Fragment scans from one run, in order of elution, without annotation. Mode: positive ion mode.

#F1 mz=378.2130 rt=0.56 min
{"mz_values": [97.0681, 99.0367, 101.0842, 111.1436, 113.0853, 115.0701, 123.0208, 141.0852, 157.1367, 169.1908, 183.1750, 185.2214, 230.9630, 248.0556, 254.9792, 264.0364, 290.1534, 304.0557, 315.0891, 316.0604, 318.1825, 320.1938, 334.2949, 336.2652, 342.3661, 343.1480, 360.1472, 361.2052],
 "intensity_values": [21, 32, 17, 13, 34, 21, 17, 11, 25, 9, 8, 8, 11, 31, 10, 15, 8, 16, 10, 15, 21, 13, 8, 7, 14, 36, 78, 100]}

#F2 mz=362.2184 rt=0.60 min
{"mz_values": [97.1146, 98.9854, 101.0818, 109.0903, 111.0970, 113.0101, 115.1450, 123.1106, 141.1069, 153.1423, 155.0961, 157.1818, 171.1885, 181.1425, 271.1630, 275.1768, 285.0917, 295.2896, 299.2099, 302.1971, 303.0870, 316.2349, 317.1909, 319.2295, 327.0955, 344.1851, 345.1644, 346.0169],
 "intensity_values": [14, 8, 11, 4, 3, 9, 3, 5, 4, 3, 4, 6, 3, 4, 3, 6, 8, 3, 6, 10, 6, 4, 4, 8, 17, 24, 100, 7]}

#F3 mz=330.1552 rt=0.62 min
{"mz_values": [118.9964, 124.1397, 141.0376, 145.1340, 165.0856, 169.0897, 186.0704, 207.1540, 211.0670, 227.2518, 244.8545, 249.2906, 252.9745, 255.2181, 256.2826, 258.9797, 267.2065, 270.1288, 271.0990, 272.2259, 277.2894, 285.2140, 287.2694, 295.1743, 296.0587, 299.3414, 312.1898, 313.1544],
 "intensity_values": [3, 5, 3, 4, 4, 10, 18, 17, 7, 3, 10, 3, 19, 3, 6, 6, 4, 14, 6, 6, 3, 8, 5, 12, 3, 5, 30, 100]}

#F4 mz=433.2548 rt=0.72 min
{"mz_values": [141.1249, 189.0026, 208.9645, 211.0289, 265.3270, 275.2918, 285.1214, 288.9775, 293.2100, 305.1991, 320.8683, 321.7690, 322.9845, 331.2389, 335.0691, 343.0701, 345.1656, 348.1859, 351.1037, 359.0307, 373.1251, 374.1172, 375.2910, 387.3000, 389.1378, 398.2958, 415.1633, 416.2788],
 "intensity_values": [10, 6, 7, 11, 5, 17, 6, 15, 8, 8, 43, 7, 27, 8, 7, 7, 26, 6, 7, 10, 33, 7, 19, 6, 18, 9, 81, 100]}

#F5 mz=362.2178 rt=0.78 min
{"mz_values": [97.1086, 99.0996, 101.1091, 111.0867, 113.0936, 115.1290, 116.0685, 123.0924, 139.1397, 157.1228, 169.0719, 181.1632, 232.2843, 249.1915, 275.2114, 277.0653, 285.3007, 295.1351, 299.2137, 302.2142, 305.1722, 309.2032, 316.8344, 319.0298, 327.0654, 344.1757, 345.1801, 347.0157],
 "intensity_values": [10, 15, 11, 12, 10, 10, 3, 4, 4, 7, 4, 5, 6, 4, 8, 4, 5, 5, 5, 7, 6, 5, 4, 5, 18, 27, 100, 4]}

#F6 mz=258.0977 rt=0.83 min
{"mz_values": [89.0966, 140.1475, 151.0203, 168.1711, 171.1773, 186.1393, 195.1049, 197.0909, 199.1792, 200.1427, 213.2069, 213.9165, 215.1028, 222.2501, 223.2173, 230.1779, 240.1107, 241.1957],
 "intensity_values": [1, 1, 1, 3, 2, 3, 1, 1, 3, 2, 5, 1, 2, 4, 8, 2, 8, 100]}

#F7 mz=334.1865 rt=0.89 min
{"mz_values": [99.1006, 101.0280, 109.1436, 111.1272, 113.0893, 115.0615, 123.0649, 125.1192, 135.1307, 141.0318, 149.0125, 155.0674, 157.0592, 167.0987, 169.0928, 171.0752, 183.1051, 204.1348, 241.1297, 247.1266, 249.1349, 271.1189, 274.1857, 275.0539, 289.1820, 299.1839, 316.1462, 317.1114],
 "intensity_values": [34, 42, 23, 22, 31, 33, 19, 7, 10, 7, 29, 9, 18, 20, 27, 44, 10, 12, 7, 8, 11, 13, 9, 7, 6, 20, 50, 100]}

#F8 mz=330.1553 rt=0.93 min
{"mz_values": [137.0834, 165.1130, 169.1335, 180.9657, 186.0409, 197.2006, 198.1031, 207.1371, 209.0454, 212.0729, 237.1346, 238.2424, 245.1241, 253.1761, 267.1055, 270.2330, 270.9756, 272.2036, 285.0649, 287.0971, 287.8654, 289.0992, 295.0135, 312.2450, 313.1223, 314.0123, 323.2841, 330.1517],
 "intensity_values": [1, 1, 5, 1, 5, 2, 1, 3, 1, 1, 1, 1, 1, 3, 1, 2, 3, 2, 3, 1, 1, 1, 3, 7, 30, 1, 2, 100]}

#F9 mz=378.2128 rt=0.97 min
{"mz_values": [99.0869, 101.1120, 109.1066, 113.0534, 115.1121, 122.9933, 125.1119, 155.1948, 157.0689, 170.9311, 183.2000, 191.1333, 192.2136, 240.1597, 248.1186, 255.0095, 290.1744, 292.9532, 318.0050, 319.8531, 331.3217, 337.1626, 342.0929, 343.1308, 344.2466, 349.1295, 360.1671, 361.1514],
 "intensity_values": [31, 18, 9, 16, 50, 13, 15, 13, 36, 9, 11, 14, 16, 12, 25, 10, 20, 30, 38, 18, 10, 13, 10, 29, 10, 9, 78, 100]}

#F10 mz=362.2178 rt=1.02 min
{"mz_values": [95.1140, 97.0939, 99.0882, 101.0961, 109.0547, 111.0945, 113.1130, 123.1165, 141.1358, 157.0568, 211.0373, 215.2223, 239.1549, 274.2335, 275.2210, 277.0371, 285.1771, 295.1964, 299.0529, 300.1307, 302.2822, 303.1348, 305.0347, 309.0333, 327.1075, 331.9767, 344.1914, 345.1028],
 "intensity_values": [5, 6, 12, 7, 3, 5, 10, 5, 4, 9, 3, 4, 3, 3, 4, 6, 7, 4, 6, 5, 9, 4, 4, 3, 14, 4, 21, 100]}

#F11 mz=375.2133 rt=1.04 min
{"mz_values": [147.0260, 166.9875, 171.0172, 181.0581, 197.0784, 215.2029, 233.1319, 237.0739, 245.2455, 247.1351, 255.0703, 269.2314, 271.2629, 283.2382, 287.1359, 291.1855, 293.1643, 311.3311, 312.2562, 313.0848, 315.1754, 317.1366, 319.2572, 331.0877, 333.1325, 339.1271, 357.2746, 358.1910],
 "intensity_values": [6, 6, 5, 8, 12, 6, 10, 8, 6, 10, 12, 7, 6, 9, 14, 9, 10, 8, 6, 9, 37, 28, 20, 31, 14, 18, 100, 65]}

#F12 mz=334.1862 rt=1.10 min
{"mz_values": [85.0884, 95.1046, 97.1207, 99.1264, 101.0646, 109.0305, 111.0557, 112.9549, 115.0243, 123.1407, 131.1157, 139.0915, 141.1660, 149.0509, 153.0852, 155.0277, 157.0779, 167.0872, 169.0871, 171.0416, 173.2000, 249.0330, 257.1997, 271.1534, 273.9958, 299.1635, 316.2150, 317.1067],
 "intensity_values": [6, 7, 32, 23, 40, 22, 16, 19, 20, 22, 6, 7, 8, 13, 6, 8, 13, 25, 26, 39, 7, 7, 9, 11, 9, 14, 47, 100]}

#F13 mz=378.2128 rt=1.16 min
{"mz_values": [99.0440, 113.0596, 142.0970, 271.7193, 354.8553, 360.1167],
 "intensity_values": [100, 83, 42, 41, 36, 51]}

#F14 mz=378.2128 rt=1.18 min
{"mz_values": [97.1254, 99.0966, 101.0757, 111.0966, 123.1429, 137.1572, 141.0667, 155.1349, 157.0754, 183.0091, 209.2193, 218.2233, 248.0871, 273.1312, 292.9192, 293.8501, 297.1533, 315.1846, 318.1341, 319.1090, 333.2970, 334.9807, 336.2516, 337.1758, 342.1727, 343.2516, 360.2151, 361.2021],
 "intensity_values": [24, 18, 18, 10, 14, 7, 19, 15, 18, 8, 8, 9, 18, 10, 12, 8, 8, 13, 24, 15, 9, 9, 10, 19, 15, 29, 78, 100]}

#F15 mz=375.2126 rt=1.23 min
{"mz_values": [155.1019, 191.0809, 211.1405, 227.1519, 243.2275, 261.1446, 271.1031, 273.1646, 277.0715, 284.9810, 287.1469, 289.9730, 290.9962, 297.1868, 301.2733, 302.8656, 313.1297, 315.0867, 317.2968, 319.1570, 329.2346, 331.1952, 332.2743, 339.1949, 340.1796, 347.2857, 357.1378, 358.2280],
 "intensity_values": [5, 7, 5, 8, 4, 5, 6, 6, 7, 5, 11, 9, 8, 5, 6, 8, 7, 19, 12, 12, 9, 10, 4, 5, 13, 6, 100, 37]}

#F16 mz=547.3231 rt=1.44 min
{"mz_values": [237.1982, 247.2171, 267.1984, 341.2024, 343.1668, 357.1200, 401.2333, 417.3110, 427.1913, 433.2055, 449.1747, 459.3114, 461.1880, 463.0705, 485.2245, 487.1856, 488.1428, 489.1925, 503.2352, 504.0788, 511.2777, 512.2076, 513.3804, 515.4023, 517.5306, 529.2293, 530.2282, 547.3150],
 "intensity_values": [9, 9, 8, 9, 8, 10, 16, 24, 12, 10, 9, 16, 9, 13, 9, 37, 10, 26, 13, 9, 14, 14, 9, 8, 9, 74, 28, 100]}

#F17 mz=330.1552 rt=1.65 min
{"mz_values": [145.1364, 167.1537, 169.1797, 181.1742, 186.1455, 195.1360, 196.1283, 197.1148, 198.0273, 207.0870, 209.1189, 210.0575, 225.1687, 235.1607, 238.2874, 253.1646, 254.1048, 255.0621, 256.1835, 267.2074, 270.1226, 272.1067, 285.0328, 295.1724, 303.1050, 311.2912, 312.1648, 313.1877],
 "intensity_values": [4, 5, 12, 7, 10, 6, 3, 8, 4, 19, 3, 4, 3, 3, 5, 20, 3, 3, 3, 4, 11, 5, 13, 16, 4, 6, 25, 100]}

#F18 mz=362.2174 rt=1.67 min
{"mz_values": [97.0429, 99.0941, 111.0579, 113.1149, 115.1395, 123.0782, 132.9905, 157.1273, 181.0165, 201.0782, 215.2211, 232.1515, 277.1258, 285.1282, 299.1208, 301.1387, 302.1661, 303.1060, 304.0504, 305.2150, 317.0074, 317.9529, 327.0424, 330.2090, 332.2062, 344.2943, 345.0944, 347.1062],
 "intensity_values": [10, 17, 9, 5, 5, 6, 4, 8, 7, 4, 4, 4, 3, 4, 8, 4, 7, 8, 5, 3, 4, 5, 26, 4, 4, 30, 100, 5]}

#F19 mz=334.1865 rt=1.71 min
{"mz_values": [97.0818, 99.0674, 101.1382, 109.0606, 111.1208, 113.1420, 115.1168, 123.1326, 131.1005, 139.0583, 141.1276, 149.0537, 157.0953, 167.0377, 169.0413, 171.1559, 187.1813, 193.0326, 204.1526, 229.0669, 241.1776, 248.9009, 257.1796, 267.1535, 271.0927, 299.1163, 316.1751, 317.1017],
 "intensity_values": [34, 16, 32, 30, 17, 35, 22, 15, 9, 8, 13, 17, 18, 20, 25, 34, 7, 7, 10, 8, 7, 10, 15, 6, 7, 14, 29, 100]}

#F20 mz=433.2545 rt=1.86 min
{"mz_values": [123.1274, 210.9220, 271.1224, 273.1358, 275.1487, 279.2522, 289.1844, 303.0054, 313.1237, 320.8527, 323.0278, 329.2216, 334.9998, 345.2822, 349.3062, 359.2760, 361.1191, 369.3406, 371.1124, 373.1297, 375.1241, 387.1966, 389.4190, 391.1246, 397.1476, 398.2068, 415.1702, 416.2654],
 "intensity_values": [8, 17, 11, 8, 18, 8, 16, 15, 16, 52, 19, 12, 16, 16, 11, 8, 9, 9, 10, 44, 20, 16, 12, 16, 15, 24, 100, 85]}

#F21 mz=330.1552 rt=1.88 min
{"mz_values": [109.1467, 123.0476, 145.1229, 165.2114, 167.1391, 169.1714, 171.1794, 186.1024, 195.1976, 201.2088, 203.0930, 207.2044, 211.2311, 253.2147, 255.2270, 267.2389, 269.1903, 270.0926, 270.9869, 272.2787, 273.2342, 277.2027, 288.1306, 288.9915, 295.1793, 312.1791, 313.1492, 330.1525],
 "intensity_values": [1, 1, 1, 1, 1, 4, 1, 3, 1, 1, 1, 4, 1, 4, 2, 2, 1, 3, 3, 2, 2, 1, 1, 1, 4, 11, 24, 100]}

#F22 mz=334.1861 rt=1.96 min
{"mz_values": [97.0669, 99.1311, 101.0678, 109.0961, 111.1075, 115.0336, 131.1484, 141.1754, 149.1281, 155.1368, 156.9801, 165.1339, 167.0844, 169.2066, 171.2005, 181.1143, 187.1155, 193.1497, 204.2171, 257.2056, 267.1275, 271.1444, 277.1164, 291.0350, 299.0934, 316.2470, 317.1078, 317.7118],
 "intensity_values": [36, 24, 41, 19, 18, 32, 5, 7, 20, 12, 11, 8, 27, 27, 26, 7, 10, 7, 12, 15, 11, 9, 5, 9, 11, 40, 100, 6]}

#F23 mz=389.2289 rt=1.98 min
{"mz_values": [197.1740, 201.0055, 223.2618, 238.9854, 249.1027, 253.2763, 259.1242, 261.1372, 269.2237, 283.3203, 289.2442, 291.7746, 301.1820, 307.2094, 317.0784, 329.1214, 330.1292, 331.1985, 332.0672, 333.2611, 344.3190, 345.3068, 352.9132, 354.2547, 361.1586, 371.0644, 372.2347, 389.2312],
 "intensity_values": [8, 4, 5, 7, 6, 5, 5, 6, 10, 9, 5, 4, 5, 7, 5, 32, 6, 16, 6, 9, 19, 8, 18, 18, 8, 89, 100, 59]}

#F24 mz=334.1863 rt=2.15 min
{"mz_values": [97.0416, 99.1059, 101.0336, 102.9969, 109.0658, 111.1153, 113.1178, 123.1371, 127.0872, 141.0393, 147.1416, 149.0478, 157.0852, 167.1634, 169.0483, 171.0904, 204.2484, 257.1921, 272.7400, 273.7101, 288.2110, 299.0853, 302.1939, 303.1176, 316.0656, 317.0823, 325.3151, 326.2224],
 "intensity_values": [7, 3, 7, 1, 6, 3, 6, 1, 1, 2, 1, 3, 2, 3, 5, 6, 1, 2, 4, 5, 1, 6, 4, 2, 7, 21, 100, 5]}

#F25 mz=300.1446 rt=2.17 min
{"mz_values": [99.0599, 181.0316, 223.2438, 237.1252, 238.1346, 255.2552, 256.2516, 259.0006, 264.2766, 265.3208, 269.0534, 278.0133, 282.0927, 283.1818],
 "intensity_values": [3, 4, 4, 9, 3, 6, 3, 6, 8, 5, 22, 5, 36, 100]}

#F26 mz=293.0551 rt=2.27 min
{"mz_values": [197.0448, 215.0326, 229.0165, 242.9953, 261.0179, 275.0117],
 "intensity_values": [39, 100, 1, 14, 100, 64]}

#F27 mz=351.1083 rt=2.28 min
{"mz_values": [162.1117, 163.1170, 164.1231, 165.1838, 171.1199, 191.0891, 192.0960, 193.1019, 210.1285, 211.1341, 261.2065, 271.1357, 298.1012, 304.3151, 305.3165],
 "intensity_values": [8, 46, 33, 6, 32, 33, 100, 50, 54, 27, 7, 7, 5, 18, 7]}

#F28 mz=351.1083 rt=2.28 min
{"mz_values": [169.1560, 171.2142, 191.1216, 192.0705, 193.1817, 209.1637, 210.1245, 211.1782, 218.1847, 219.0204, 273.2107, 293.0751, 297.2894, 303.3018, 304.3001, 305.1832, 306.0990, 307.3469, 308.3244, 315.1046, 316.1713, 319.2787, 330.0707, 331.3451, 332.3128, 333.3067, 334.1463, 351.1052],
 "intensity_values": [3, 10, 5, 6, 7, 4, 100, 64, 11, 3, 4, 16, 4, 12, 17, 12, 5, 4, 6, 4, 4, 13, 5, 22, 75, 62, 11, 8]}

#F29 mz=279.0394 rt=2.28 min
{"mz_values": [149.0147, 183.0185, 191.1852, 195.1956, 197.0471, 201.0286, 205.0663, 215.0584, 221.1737, 228.9620, 233.2359, 236.1509, 243.0386, 247.0033, 251.1519, 260.2009, 261.0231, 262.0461],
 "intensity_values": [2, 41, 2, 3, 47, 60, 7, 71, 1, 13, 1, 7, 18, 50, 1, 2, 100, 2]}

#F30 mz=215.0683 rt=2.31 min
{"mz_values": [71.1007, 83.0800, 97.0056, 101.0923, 119.0443, 137.1170, 165.0087, 183.0468, 185.1150, 197.0470],
 "intensity_values": [7, 18, 11, 23, 100, 4, 10, 3, 2, 5]}

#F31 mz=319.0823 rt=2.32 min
{"mz_values": [110.0650, 133.0853, 162.1129, 163.1164, 271.1730, 272.1745, 273.1791, 278.8658],
 "intensity_values": [100, 21, 11, 28, 16, 35, 13, 9]}

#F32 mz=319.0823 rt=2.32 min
{"mz_values": [89.0295, 99.0354, 133.0946, 134.1042, 162.1189, 163.1573, 165.1660, 172.1718, 177.1846, 192.1017, 193.1559, 221.1666, 243.0912, 257.1749, 259.0609, 271.2526, 272.1238, 273.2403, 275.8589, 277.2679, 283.2240, 287.2010, 291.2171, 299.1412, 300.1050, 301.1466, 302.1223, 310.3488],
 "intensity_values": [16, 8, 47, 7, 9, 29, 7, 13, 20, 8, 10, 69, 33, 11, 10, 25, 27, 29, 14, 13, 25, 16, 27, 48, 100, 69, 58, 15]}

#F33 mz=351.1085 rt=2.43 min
{"mz_values": [119.9198, 161.0243, 163.1163, 164.1224, 171.1203, 174.0959, 191.0900, 192.0960, 192.9213, 193.1011, 210.1295, 222.0304, 234.1940, 324.6617],
 "intensity_values": [23, 16, 36, 28, 47, 24, 41, 100, 23, 38, 52, 19, 20, 20]}

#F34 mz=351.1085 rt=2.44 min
{"mz_values": [115.0617, 123.0424, 152.0422, 159.1922, 163.1225, 171.1426, 175.0959, 183.1201, 191.1576, 207.1631, 210.1643, 211.2704, 218.1725, 231.1626, 236.9785, 238.0454, 249.0311, 273.1194, 293.0927, 298.1235, 303.3572, 304.3256, 305.2460, 308.2028, 315.2440, 331.3034, 332.3401, 333.3119],
 "intensity_values": [6, 8, 5, 8, 12, 9, 10, 5, 14, 6, 100, 57, 14, 10, 16, 10, 9, 5, 23, 7, 30, 30, 5, 18, 15, 20, 39, 34]}

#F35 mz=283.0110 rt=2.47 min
{"mz_values": [89.0540, 133.0540, 166.1146, 177.1249, 195.1678, 221.2491, 223.0548, 239.1745, 265.2006],
 "intensity_values": [53, 96, 3, 100, 13, 4, 8, 11, 14]}

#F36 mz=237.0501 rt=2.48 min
{"mz_values": [104.1283, 119.0413, 123.1000, 131.1360, 141.1006, 146.0261, 159.1017, 163.1902, 173.1105, 177.0255, 179.1280, 205.0443, 219.0112, 220.2155],
 "intensity_values": [6, 27, 1, 2, 4, 2, 2, 2, 4, 5, 2, 100, 15, 4]}

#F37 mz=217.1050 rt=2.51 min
{"mz_values": [101.0879, 118.9067, 120.1055, 121.1574, 122.9110, 131.1129, 135.1120, 141.1470, 143.0863, 153.1122, 157.0716, 159.1014, 173.1425, 174.0002, 185.2051, 198.0700, 199.0635, 199.7855],
 "intensity_values": [18, 42, 4, 36, 6, 4, 14, 7, 4, 23, 16, 6, 44, 12, 27, 5, 100, 4]}

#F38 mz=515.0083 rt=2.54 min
{"mz_values": [104.9922, 186.9957, 268.9990],
 "intensity_values": [34, 100, 47]}

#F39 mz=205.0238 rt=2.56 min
{"mz_values": [103.0140, 107.0403, 117.1016, 131.1023, 133.0975, 134.1696, 146.1026, 146.8878, 149.0435, 156.8478, 159.1813, 160.1384, 161.0666, 163.1027, 167.1540, 172.1496, 173.2244, 175.1927, 177.1436, 188.1148],
 "intensity_values": [2, 1, 2, 19, 4, 1, 3, 1, 3, 4, 29, 9, 5, 7, 23, 100, 29, 2, 4, 26]}

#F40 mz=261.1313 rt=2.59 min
{"mz_values": [165.0989, 177.1787, 182.9900, 197.1932, 201.2044, 225.1507, 229.0186, 242.9884, 244.0583],
 "intensity_values": [4, 2, 87, 2, 3, 14, 100, 6, 1]}

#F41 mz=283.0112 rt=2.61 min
{"mz_values": [121.1386, 133.0150, 150.1525, 151.1147, 164.0134, 177.1963, 187.1540, 193.0305, 193.9238, 195.0800, 201.1213, 207.1673, 209.0112, 219.0321, 221.1253, 223.2179, 225.1301, 237.1666, 239.2366, 250.1853, 251.2297, 265.1606, 266.1356],
 "intensity_values": [2, 84, 1, 5, 3, 100, 1, 2, 2, 17, 6, 2, 3, 4, 16, 7, 4, 5, 22, 2, 7, 37, 8]}

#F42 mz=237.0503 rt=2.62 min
{"mz_values": [56.0137, 103.1035, 118.9476, 141.1361, 145.1093, 149.1239, 155.0304, 159.1324, 164.2132, 173.0176, 177.0285, 179.1510, 191.1290, 198.0526, 205.1402, 206.1796, 207.0130, 208.1865, 209.1812, 219.2226, 234.1902],
 "intensity_values": [1, 1, 14, 8, 4, 2, 1, 3, 2, 5, 8, 6, 3, 3, 100, 2, 2, 1, 2, 29, 1]}

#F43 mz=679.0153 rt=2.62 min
{"mz_values": [104.9922, 186.9957, 268.9989, 351.0024],
 "intensity_values": [11, 49, 100, 1]}

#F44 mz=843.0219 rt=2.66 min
{"mz_values": [432.9770, 514.1350, 514.9721, 596.9469, 678.0914, 678.9916, 759.3692, 760.9368],
 "intensity_values": [1, 1, 15, 5, 8, 100, 1, 42]}

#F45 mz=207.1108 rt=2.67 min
{"mz_values": [89.1227, 98.1321, 105.0179, 110.9335, 120.0368, 121.1303, 122.9827, 130.1594, 131.0646, 133.0635, 143.1275, 147.0929, 149.1216, 150.1362, 151.0411, 161.1590, 163.0907, 164.1661, 165.1035, 166.1006, 175.0295, 179.2273, 189.1140, 189.8039, 207.1127],
 "intensity_values": [2, 1, 5, 3, 4, 18, 2, 1, 8, 8, 4, 5, 10, 1, 1, 4, 3, 20, 19, 3, 4, 8, 49, 4, 100]}

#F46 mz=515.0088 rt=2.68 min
{"mz_values": [104.9922, 186.9956, 268.9988],
 "intensity_values": [33, 100, 49]}

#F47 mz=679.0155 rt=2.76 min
{"mz_values": [104.9922, 186.9956, 268.9989, 351.0026],
 "intensity_values": [12, 48, 100, 1]}

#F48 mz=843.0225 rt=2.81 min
{"mz_values": [514.9346, 597.0101, 676.9781, 677.7077, 678.9904, 759.4908, 760.9683, 801.8057],
 "intensity_values": [18, 5, 1, 2, 100, 2, 45, 1]}

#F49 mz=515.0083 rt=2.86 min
{"mz_values": [104.9922, 123.0421, 128.9537, 181.0846, 186.9956, 268.9989, 284.7321, 351.2484],
 "intensity_values": [29, 2, 7, 1, 100, 43, 1, 2]}

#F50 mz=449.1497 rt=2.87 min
{"mz_values": [128.9536, 147.1170, 163.0154, 260.9928, 337.0243, 393.0869, 449.1468],
 "intensity_values": [2, 1, 1, 9, 54, 100, 17]}

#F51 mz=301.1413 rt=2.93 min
{"mz_values": [143.0313, 145.0827, 146.1551, 175.0845, 196.2150, 197.2181, 199.1512, 213.1687, 215.1636, 219.1255, 227.2317, 231.2006, 241.2515, 243.1659, 245.1224, 255.2458, 257.2432, 258.1876, 259.1422, 265.1635, 269.2721, 273.2216, 283.1632, 284.2000],
 "intensity_values": [15, 21, 8, 6, 19, 11, 10, 17, 16, 8, 9, 11, 23, 9, 7, 18, 9, 5, 14, 8, 38, 28, 100, 88]}

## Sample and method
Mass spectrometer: LTQ Velos ETD
Method: lipidomics LC-MS/MS positive mode
Run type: pooled QC
Data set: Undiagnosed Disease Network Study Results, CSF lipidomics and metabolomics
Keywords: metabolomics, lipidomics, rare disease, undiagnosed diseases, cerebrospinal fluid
